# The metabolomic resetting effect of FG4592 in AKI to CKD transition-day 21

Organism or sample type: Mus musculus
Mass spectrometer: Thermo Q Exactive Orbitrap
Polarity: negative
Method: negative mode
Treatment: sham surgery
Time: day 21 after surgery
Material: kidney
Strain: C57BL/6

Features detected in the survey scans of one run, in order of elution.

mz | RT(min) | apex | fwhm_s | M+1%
256.156 | 9.25 | 2.9e4 | 4 | -
188.092 | 9.25 | 2.4e4 | 3 | -
222.113 | 9.27 | 2.4e5 | 4 | 12
349.003 | 9.27 | 2.0e5 | 4 | 16
371.135 | 9.27 | 5.5e4 | 4 | -
313.121 | 9.28 | 9.6e4 | 7 | 22
337.090 | 9.28 | 3.8e4 | 67 | -
217.098 | 9.28 | 3.0e4 | 4 | -
329.234 | 9.28 | 2.5e4 | 16 | -
185.118 | 9.28 | 6.2e4 | 10 | -
341.115 | 9.29 | 3.4e4 | 7 | -
387.203 | 9.29 | 3.2e4 | 5 | -
360.149 | 9.30 | 5.0e4 | 4 | -
123.027 | 9.30 | 4.7e4 | 72 | -
157.013 | 9.30 | 2.8e4 | 87 | -
198.077 | 9.30 | 2.6e4 | 84 | -
212.129 | 9.30 | 2.7e4 | 5 | -
343.141 | 9.31 | 4.5e4 | 4 | -
181.086 | 9.32 | 2.2e4 | 6 | -
248.129 | 9.33 | 2.6e4 | 7 | -
257.176 | 9.33 | 2.3e4 | 9 | -
321.044 | 9.33 | 9.4e4 | 4 | -
125.899 | 9.33 | 3.8e4 | 8 | -
364.181 | 9.33 | 2.8e4 | 7 | -
136.014 | 9.33 | 2.3e4 | 7 | -
82.953 | 9.35 | 2.7e4 | 20 | -
187.061 | 9.35 | 2.4e4 | 28 | -
159.055 | 9.36 | 3.2e4 | 6 | -
222.113 | 9.37 | 2.0e5 | 4 | 12
178.123 | 9.37 | 3.6e4 | 5 | -
247.134 | 9.37 | 2.4e4 | 40 | -
301.203 | 9.38 | 2.6e4 | 9 | -
134.024 | 9.39 | 3.5e4 | 8 | -
176.011 | 9.39 | 2.9e4 | 151 | -
408.167 | 9.40 | 1.0e5 | 3 | -
246.117 | 9.40 | 5.9e4 | 4 | -
125.899 | 9.40 | 3.6e4 | 5 | -
198.113 | 9.40 | 2.7e4 | 8 | -
197.045 | 9.40 | 2.2e4 | 26 | -
157.061 | 9.40 | 2.2e4 | 17 | -
218.986 | 9.41 | 2.7e4 | 16 | -
239.129 | 9.43 | 5.0e4 | 5 | -
315.040 | 9.43 | 3.1e4 | 8 | -
178.902 | 9.43 | 2.8e4 | 38 | -
94.028 | 9.43 | 2.5e4 | 159 | -
242.052 | 9.43 | 2.2e4 | 12 | -
137.023 | 9.43 | 3.3e5 | 99 | -
184.097 | 9.43 | 2.4e4 | 45 | -
274.881 | 9.43 | 2.3e4 | 7 | -
268.066 | 9.44 | 1.9e5 | 4 | 15
252.034 | 9.44 | 8.4e4 | 4 | -
226.145 | 9.44 | 4.9e4 | 4 | -
125.899 | 9.44 | 3.1e4 | 9 | -
124.050 | 9.44 | 2.5e4 | 43 | -
141.055 | 9.44 | 2.4e4 | 59 | -
440.164 | 9.45 | 2.8e4 | 3 | -
313.121 | 9.46 | 1.1e5 | 7 | 19
118.028 | 9.48 | 2.9e4 | 16 | -
583.361 | 9.48 | 2.4e4 | 12 | -
242.176 | 9.49 | 3.9e5 | 11 | -
273.884 | 9.49 | 5.2e4 | 29 | -
286.913 | 9.49 | 2.8e4 | 16 | -
244.155 | 9.50 | 9.8e4 | 4 | -
385.272 | 9.50 | 3.5e4 | 6 | -
270.172 | 9.50 | 3.1e4 | 5 | -
187.905 | 9.50 | 2.3e4 | 23 | -
237.113 | 9.51 | 2.0e5 | 5 | 13
243.180 | 9.51 | 5.8e4 | 11 | -
472.854 | 9.51 | 4.7e4 | 3 | -
468.860 | 9.51 | 2.9e4 | 3 | -
470.857 | 9.52 | 5.3e4 | 5 | -
207.139 | 9.52 | 3.7e4 | 5 | -
241.119 | 9.52 | 3.1e4 | 70 | -
188.092 | 9.52 | 2.7e4 | 23 | -
366.196 | 9.52 | 4.3e4 | 4 | -
194.067 | 9.52 | 2.9e4 | 49 | -
271.229 | 9.52 | 2.8e4 | 51 | -
141.066 | 9.52 | 2.8e4 | 178 | -
154.025 | 9.52 | 2.5e4 | 33 | -
242.052 | 9.52 | 2.4e4 | 14 | -
229.144 | 9.53 | 5.9e4 | 7 | -
183.004 | 9.53 | 4.4e4 | 5 | -
152.071 | 9.53 | 2.6e4 | 79 | -
306.172 | 9.54 | 3.8e4 | 4 | -
177.902 | 9.56 | 1.4e5 | 38 | -
238.109 | 9.56 | 5.1e4 | 4 | -
153.066 | 9.56 | 2.7e4 | 67 | -
380.158 | 9.57 | 9.0e4 | 4 | -
134.895 | 9.57 | 7.5e4 | 4 | -
387.979 | 9.57 | 2.6e4 | 36 | -
195.077 | 9.57 | 2.3e4 | 53 | -
105.043 | 9.57 | 2.3e4 | 12 | -
167.836 | 9.58 | 5.3e4 | 27 | -
169.833 | 9.58 | 5.0e4 | 31 | -
163.014 | 9.58 | 3.2e4 | 54 | -
126.928 | 9.58 | 2.4e4 | 31 | -
136.998 | 9.58 | 2.7e5 | 44 | -
211.046 | 9.58 | 3.0e4 | 4 | -
148.905 | 9.58 | 2.3e4 | 2 | -
125.899 | 9.59 | 3.8e4 | 8 | -
